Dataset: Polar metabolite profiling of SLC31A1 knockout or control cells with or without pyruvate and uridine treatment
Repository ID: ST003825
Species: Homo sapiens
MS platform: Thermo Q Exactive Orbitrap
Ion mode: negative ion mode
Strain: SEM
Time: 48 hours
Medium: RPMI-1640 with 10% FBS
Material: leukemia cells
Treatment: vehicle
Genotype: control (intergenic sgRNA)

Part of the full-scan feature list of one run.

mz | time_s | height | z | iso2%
218.031 | 455 | 4.5e5 | - | -
91.022 | 455 | 2.6e5 | - | -
272.089 | 455 | 1.0e5 | - | -
142.051 | 455 | 8.6e4 | - | -
388.089 | 455 | 7.6e4 | - | -
395.020 | 456 | 2.1e5 | - | -
394.913 | 456 | 2.0e5 | - | -
395.008 | 456 | 1.5e5 | - | -
390.049 | 456 | 1.5e5 | - | -
475.054 | 456 | 1.0e5 | - | -
319.068 | 457 | 4.7e5 | - | -
378.049 | 457 | 4.3e5 | 1 | -
172.025 | 457 | 3.4e5 | - | -
262.057 | 457 | 2.9e5 | - | -
375.057 | 457 | 1.8e5 | - | -
151.996 | 457 | 1.7e5 | - | -
392.092 | 457 | 1.6e5 | - | -
445.100 | 457 | 1.5e5 | - | -
364.054 | 457 | 1.2e5 | - | -
337.059 | 457 | 1.2e5 | - | -
305.069 | 457 | 1.1e5 | - | -
116.983 | 457 | 9.6e4 | - | -
112.012 | 457 | 8.9e4 | - | -
432.084 | 458 | 4.2e5 | - | -
332.071 | 458 | 1.4e5 | - | -
71.014 | 458 | 4.3e5 | - | -
130.023 | 458 | 3.3e5 | - | -
419.085 | 458 | 3.2e5 | 1 | -
110.025 | 458 | 2.8e5 | - | -
189.052 | 458 | 2.3e5 | - | -
111.020 | 458 | 2.1e5 | - | -
331.049 | 458 | 1.9e5 | - | -
173.046 | 458 | 1.6e5 | - | -
166.054 | 458 | 1.5e5 | - | -
229.959 | 458 | 1.5e5 | - | -
402.992 | 458 | 1.4e5 | 1 | -
301.057 | 458 | 1.4e5 | - | -
349.059 | 458 | 1.4e5 | - | -
419.065 | 458 | 1.1e5 | - | -
170.046 | 458 | 9.8e4 | - | -
157.014 | 458 | 9.4e4 | - | -
391.089 | 460 | 6.7e5 | - | -
86.025 | 460 | 3.1e5 | - | -
449.075 | 460 | 2.1e5 | 1 | -
95.980 | 460 | 2.0e5 | - | -
179.056 | 460 | 1.9e5 | - | -
405.086 | 460 | 1.5e5 | - | -
255.063 | 460 | 1.3e5 | - | -
171.139 | 460 | 1.3e5 | - | -
129.031 | 460 | 1.1e5 | - | -
351.038 | 460 | 1.0e5 | - | -
82.030 | 460 | 9.4e4 | - | -
176.028 | 460 | 9.3e4 | - | -
437.074 | 460 | 9.3e4 | - | -
253.093 | 460 | 8.5e4 | - | -
161.046 | 460 | 8.0e4 | - | -
381.049 | 461 | 9.5e5 | - | -
363.074 | 461 | 5.4e5 | 1 | -
362.079 | 461 | 1.7e5 | - | -
476.074 | 461 | 8.5e4 | - | -
407.087 | 461 | 8.0e4 | 1 | -
138.986 | 461 | 1.4e6 | - | -
229.987 | 461 | 9.2e5 | 1 | -
362.042 | 461 | 6.4e5 | - | -
389.073 | 461 | 6.3e5 | 1 | 12
191.056 | 461 | 5.5e5 | - | -
276.988 | 461 | 5.3e5 | - | -
308.981 | 461 | 5.0e5 | - | -
477.070 | 461 | 4.1e5 | 1 | -
327.048 | 461 | 3.3e5 | - | -
495.080 | 461 | 3.2e5 | 1 | -
380.052 | 461 | 2.9e5 | - | -
123.056 | 461 | 2.5e5 | - | -
377.053 | 461 | 2.1e5 | - | -
153.067 | 461 | 2.0e5 | - | -
333.084 | 461 | 1.7e5 | - | -
345.028 | 461 | 1.5e5 | - | -
295.886 | 461 | 1.4e5 | - | -
145.051 | 461 | 1.2e5 | - | -
379.069 | 461 | 1.2e5 | - | -
87.045 | 461 | 1.1e5 | - | -
168.984 | 461 | 9.7e4 | - | -
359.043 | 461 | 8.0e4 | - | -
348.039 | 461 | 7.7e4 | - | -
164.057 | 461 | 7.5e4 | - | -
421.044 | 462 | 8.8e4 | - | -
201.041 | 463 | 9.7e5 | 1 | -
276.041 | 463 | 8.7e5 | 1 | 32
160.992 | 463 | 8.5e5 | - | -
362.055 | 463 | 6.2e5 | - | -
249.043 | 463 | 3.9e5 | - | -
287.052 | 463 | 3.5e5 | - | -
223.046 | 463 | 2.8e5 | - | -
376.050 | 463 | 2.4e5 | - | -
395.064 | 463 | 1.8e5 | - | -
465.070 | 463 | 1.6e5 | - | -
365.073 | 463 | 1.6e5 | - | -
192.040 | 463 | 1.5e5 | - | -
128.983 | 463 | 1.3e5 | - | -
247.995 | 463 | 1.2e5 | - | -
372.079 | 463 | 1.2e5 | - | -
447.077 | 463 | 1.1e5 | - | -
337.078 | 463 | 1.1e5 | - | -
297.883 | 463 | 1.0e5 | - | -
397.009 | 463 | 9.0e4 | - | -
332.044 | 463 | 8.9e4 | - | -
421.079 | 463 | 8.6e4 | - | -
467.085 | 463 | 8.5e4 | - | -
205.035 | 463 | 8.5e4 | - | -
248.046 | 464 | 1.1e5 | - | -
331.068 | 464 | 7.2e5 | - | -
353.009 | 464 | 3.3e5 | - | -
425.094 | 464 | 2.9e5 | - | -
295.068 | 464 | 2.8e5 | - | -
349.015 | 464 | 2.3e5 | - | -
263.058 | 464 | 2.1e5 | - | -
283.068 | 464 | 2.1e5 | - | -
351.075 | 464 | 1.7e5 | - | -
361.058 | 464 | 1.6e5 | - | -
305.024 | 464 | 1.3e5 | - | -
262.018 | 464 | 9.3e4 | - | -
448.079 | 464 | 8.8e4 | - | -
250.065 | 464 | 8.1e4 | - | -
433.064 | 464 | 8.0e4 | - | -
465.105 | 464 | 7.8e4 | - | -
266.999 | 465 | 1.5e5 | - | -
163.016 | 466 | 4.8e5 | - | -
153.031 | 466 | 1.8e5 | - | -
258.023 | 466 | 1.5e5 | - | -
84.009 | 466 | 1.2e5 | - | -
163.016 | 467 | 9.1e5 | - | -
459.099 | 467 | 1.2e5 | - | -
397.063 | 467 | 9.0e4 | - | -
301.069 | 467 | 7.7e4 | - | -
391.053 | 467 | 7.4e4 | - | -
366.073 | 468 | 7.5e5 | - | -
290.057 | 468 | 3.3e5 | - | -
291.053 | 469 | 1.1e6 | 1 | -
71.014 | 469 | 5.4e5 | - | -
133.014 | 469 | 4.4e5 | - | -
380.065 | 469 | 2.5e5 | - | -
220.984 | 469 | 2.3e5 | - | -
267.072 | 469 | 2.1e5 | - | -
365.013 | 469 | 1.9e5 | - | -
247.063 | 469 | 1.8e5 | - | -
185.987 | 469 | 1.6e5 | - | -
377.035 | 469 | 1.3e5 | - | -
231.032 | 469 | 1.3e5 | - | -
345.067 | 469 | 8.8e4 | - | -
559.000 | 469 | 8.4e4 | - | -
426.097 | 469 | 8.0e4 | - | -
185.009 | 470 | 1.1e6 | - | -
446.991 | 470 | 1.0e6 | 1 | -
201.052 | 470 | 7.5e5 | - | -
155.000 | 470 | 6.8e5 | - | -
369.086 | 470 | 3.4e5 | - | -
167.021 | 470 | 3.3e5 | - | -
293.069 | 470 | 2.5e5 | - | -
394.009 | 470 | 1.3e5 | - | -
83.762 | 470 | 1.3e5 | - | -
359.083 | 470 | 1.2e5 | - | -
378.014 | 470 | 1.1e5 | - | -
283.046 | 470 | 1.0e5 | - | -
515.035 | 472 | 7.9e5 | 1 | -
487.040 | 472 | 7.2e5 | 1 | -
249.042 | 472 | 5.4e5 | 1 | -
418.996 | 472 | 2.9e5 | 1 | -
356.056 | 472 | 2.6e5 | - | -
124.988 | 472 | 2.4e5 | - | -
116.983 | 472 | 1.4e5 | - | -
517.049 | 472 | 1.4e5 | - | -
352.057 | 472 | 1.3e5 | - | -
382.983 | 472 | 1.2e5 | - | -
365.085 | 472 | 1.1e5 | - | -
248.047 | 472 | 1.1e5 | - | -
277.144 | 472 | 1.1e5 | - | -
535.054 | 472 | 1.0e5 | - | -
234.034 | 472 | 9.8e4 | - | -
325.059 | 472 | 9.2e4 | - | -
513.057 | 472 | 8.6e4 | - | -
449.007 | 472 | 8.6e4 | - | -
371.064 | 472 | 7.7e4 | - | -
543.030 | 472 | 7.3e4 | - | -
263.058 | 473 | 9.9e5 | 1 | -
371.030 | 473 | 2.9e5 | - | -
219.051 | 473 | 9.3e5 | - | -
154.999 | 473 | 6.4e5 | - | -
141.019 | 473 | 3.3e5 | - | -
212.057 | 473 | 2.8e5 | - | -
228.000 | 473 | 2.0e5 | - | -
441.090 | 473 | 1.8e5 | - | -
317.052 | 473 | 1.3e5 | - | -
331.088 | 473 | 1.3e5 | - | -
405.087 | 473 | 1.0e5 | - | -
413.095 | 473 | 9.3e4 | - | -
251.078 | 473 | 7.7e4 | - | -
342.021 | 474 | 1.7e5 | - | -
211.001 | 475 | 4.6e5 | - | -
197.808 | 475 | 4.1e5 | - | -
338.078 | 475 | 4.0e5 | - | -
189.004 | 475 | 2.5e5 | - | -
351.056 | 475 | 2.3e5 | - | -
326.073 | 475 | 1.7e5 | - | -
275.013 | 475 | 1.6e5 | - | -
321.047 | 476 | 8.3e5 | 1 | -
313.023 | 476 | 1.4e6 | 1 | 10
228.994 | 476 | 1.1e6 | - | -
316.991 | 476 | 8.1e5 | 1 | 15
459.045 | 476 | 4.4e5 | - | -
189.041 | 476 | 3.9e5 | - | -
391.001 | 476 | 2.9e5 | - | -
343.035 | 476 | 2.8e5 | - | -
250.029 | 476 | 2.3e5 | - | -
101.005 | 476 | 2.1e5 | - | -
350.976 | 476 | 2.1e5 | - | -
273.073 | 476 | 1.8e5 | - | -
353.037 | 476 | 1.6e5 | - | -
247.027 | 476 | 1.6e5 | - | -
489.055 | 476 | 1.4e5 | - | -
323.026 | 476 | 1.4e5 | - | -
293.176 | 476 | 1.4e5 | - | -
404.056 | 476 | 1.3e5 | - | -
355.035 | 476 | 1.1e5 | - | -
295.013 | 477 | 2.0e5 | - | -
431.051 | 477 | 1.3e5 | - | -
226.012 | 477 | 9.5e5 | - | -
357.068 | 477 | 2.4e5 | - | -
229.036 | 477 | 1.7e5 | - | -
239.004 | 477 | 1.5e5 | - | -
291.008 | 477 | 1.4e5 | - | -
423.079 | 477 | 1.3e5 | - | -
283.045 | 477 | 1.2e5 | - | -
237.062 | 477 | 1.2e5 | - | -
291.084 | 479 | 6.8e5 | - | -
326.073 | 479 | 2.1e5 | - | -
354.069 | 479 | 2.0e5 | - | -
273.061 | 479 | 1.6e5 | - | -
223.046 | 479 | 1.2e5 | - | -
311.062 | 480 | 1.4e6 | 1 | -
145.059 | 480 | 9.4e5 | - | -
154.015 | 480 | 7.6e5 | - | -
135.038 | 480 | 7.5e5 | - | -
343.052 | 480 | 4.1e5 | - | -
152.996 | 480 | 3.9e5 | - | -
158.994 | 480 | 3.2e5 | - | -
72.993 | 480 | 3.1e5 | - | -
315.057 | 480 | 2.7e5 | - | -
230.067 | 480 | 2.4e5 | - | -
351.094 | 480 | 2.1e5 | - | -
426.937 | 480 | 1.8e5 | - | -
333.083 | 480 | 1.7e5 | - | -
403.556 | 480 | 1.5e5 | - | -
563.092 | 480 | 1.3e5 | - | -
244.023 | 480 | 1.3e5 | - | -
297.047 | 480 | 1.3e5 | - | -
353.008 | 480 | 1.2e5 | - | -
229.986 | 480 | 1.2e5 | - | -
392.093 | 480 | 1.2e5 | - | -
249.025 | 482 | 1.4e6 | - | -
365.073 | 482 | 1.6e5 | - | -
578.951 | 482 | 7.6e4 | - | -
441.034 | 482 | 7.3e4 | - | -
135.072 | 482 | 7.1e5 | - | -
149.045 | 482 | 6.3e5 | - | -
210.983 | 482 | 5.9e5 | - | -
305.016 | 482 | 3.5e5 | - | -
216.994 | 482 | 2.8e5 | - | -
325.041 | 482 | 1.9e5 | - | -
341.074 | 482 | 1.7e5 | - | -
469.030 | 482 | 1.4e5 | 1 | -
375.999 | 482 | 1.3e5 | - | -
214.997 | 483 | 9.4e5 | - | -
130.023 | 483 | 7.3e5 | - | -
364.042 | 483 | 5.8e5 | - | -
86.001 | 483 | 5.5e5 | - | -
183.007 | 483 | 4.8e5 | - | -
228.010 | 483 | 2.2e5 | - | -
283.056 | 483 | 1.9e5 | - | -
371.047 | 483 | 1.7e5 | - | -
273.042 | 483 | 1.7e5 | - | -
381.031 | 483 | 1.6e5 | - | -
222.992 | 483 | 1.4e5 | - | -
515.089 | 483 | 1.3e5 | - | -
285.025 | 485 | 2.8e5 | - | -
299.022 | 485 | 2.6e5 | - | -
305.033 | 485 | 1.7e5 | - | -
298.026 | 485 | 1.6e5 | - | -
469.084 | 485 | 1.6e5 | - | -
286.057 | 485 | 1.5e5 | - | -
401.057 | 485 | 1.4e5 | - | -
244.023 | 485 | 1.3e5 | - | -
390.036 | 486 | 3.2e5 | - | -
379.033 | 486 | 1.5e5 | - | -
497.026 | 486 | 1.0e5 | - | -
317.033 | 486 | 7.3e5 | - | -
148.022 | 486 | 6.5e5 | - | -
140.983 | 486 | 5.8e5 | - | -
112.988 | 486 | 4.9e5 | - | -
323.043 | 486 | 4.9e5 | 1 | -
395.064 | 486 | 2.5e5 | - | -
405.029 | 486 | 1.7e5 | - | -
318.052 | 486 | 1.4e5 | - | -
296.015 | 486 | 1.3e5 | - | -
281.028 | 486 | 1.3e5 | - | -
288.041 | 488 | 4.6e5 | - | -
365.054 | 488 | 1.3e6 | 1 | -
373.078 | 488 | 8.2e5 | - | -
145.025 | 488 | 8.0e5 | - | -
345.028 | 488 | 5.1e5 | 1 | -
353.054 | 488 | 4.9e5 | - | -
364.058 | 488 | 3.6e5 | - | -
320.063 | 488 | 2.8e5 | - | -
344.031 | 488 | 2.5e5 | - | -
323.080 | 488 | 2.4e5 | 1 | 57
381.049 | 488 | 2.2e5 | - | -
223.046 | 488 | 1.9e5 | - | -
226.018 | 488 | 1.8e5 | - | -
152.996 | 488 | 1.8e5 | - | -
378.074 | 488 | 1.7e5 | - | -
348.057 | 488 | 1.6e5 | - | -
477.070 | 488 | 1.6e5 | - | -
239.004 | 488 | 1.6e5 | - | -
316.037 | 488 | 1.5e5 | - | -
407.062 | 488 | 1.5e5 | - | -
467.084 | 488 | 1.5e5 | - | -
309.083 | 488 | 1.4e5 | - | -
349.059 | 488 | 1.2e5 | - | -
317.051 | 488 | 1.2e5 | - | -
353.091 | 488 | 1.1e5 | - | -
362.041 | 489 | 8.5e5 | - | -
259.986 | 489 | 3.7e5 | - | -
586.993 | 489 | 3.3e5 | - | -
351.038 | 489 | 3.0e5 | - | -
276.988 | 489 | 2.5e5 | - | -
260.993 | 489 | 2.4e5 | - | -
379.070 | 489 | 2.2e5 | - | -
331.029 | 489 | 2.0e5 | 1 | 23
540.987 | 489 | 1.9e5 | - | -
358.040 | 489 | 1.6e5 | - | -
426.937 | 489 | 1.4e5 | - | -
291.053 | 489 | 1.4e5 | - | -
350.977 | 489 | 1.4e5 | - | -
160.025 | 489 | 1.1e6 | - | -
235.046 | 489 | 7.2e5 | - | -
145.026 | 489 | 7.1e5 | - | -
174.013 | 489 | 3.3e5 | - | -
248.973 | 489 | 2.7e5 | - | -
351.075 | 489 | 2.5e5 | - | -
362.053 | 489 | 2.2e5 | - | -
506.981 | 489 | 1.9e5 | 1 | -
321.082 | 489 | 1.9e5 | - | -
230.067 | 489 | 1.6e5 | - | -
350.055 | 489 | 1.5e5 | - | -
319.031 | 489 | 1.4e5 | - | -
325.042 | 489 | 1.3e5 | - | -
409.044 | 489 | 1.2e5 | - | -
279.072 | 491 | 2.5e5 | - | -
234.062 | 491 | 2.3e5 | - | -
141.980 | 491 | 1.6e5 | - | -
421.079 | 491 | 1.3e5 | - | -
446.990 | 491 | 1.2e5 | - | -
393.068 | 491 | 1.2e5 | - | -
229.959 | 491 | 9.6e4 | - | -
664.120 | 492 | 1.2e5 | 1 | -
174.041 | 492 | 1.5e6 | - | -
148.994 | 492 | 2.9e5 | - | -
292.068 | 492 | 2.2e5 | - | -
267.072 | 492 | 2.0e5 | - | -
563.950 | 492 | 1.9e5 | - | -
319.068 | 492 | 1.8e5 | - | -
374.082 | 492 | 1.4e5 | - | -
248.078 | 492 | 1.4e5 | - | -
247.995 | 492 | 1.1e5 | - | -
318.036 | 492 | 1.1e5 | - | -
382.065 | 492 | 1.0e5 | - | -
459.100 | 492 | 9.0e4 | - | -
439.073 | 492 | 8.1e4 | - | -
305.052 | 494 | 9.4e5 | - | -
201.041 | 494 | 5.0e5 | - | -
334.058 | 494 | 2.6e5 | - | -
144.002 | 494 | 1.6e5 | - | -
162.970 | 494 | 1.5e5 | - | -
228.000 | 494 | 1.3e5 | - | -
405.086 | 494 | 1.1e5 | - | -
241.036 | 494 | 1.1e5 | - | -
350.042 | 494 | 9.5e4 | - | -
244.023 | 494 | 9.1e4 | - | -
273.061 | 494 | 8.8e4 | - | -
289.056 | 494 | 8.0e4 | - | -
303.050 | 494 | 7.5e4 | - | -
139.985 | 495 | 1.3e6 | - | -
100.040 | 495 | 4.2e5 | - | -
178.992 | 495 | 3.6e5 | - | -
144.996 | 495 | 1.9e5 | - | -
166.999 | 495 | 1.9e5 | - | -
114.020 | 495 | 1.7e5 | - | -
134.046 | 495 | 1.5e5 | - | -
367.089 | 495 | 1.2e5 | - | -
433.063 | 495 | 1.2e5 | - | -
387.057 | 495 | 1.2e5 | - | -
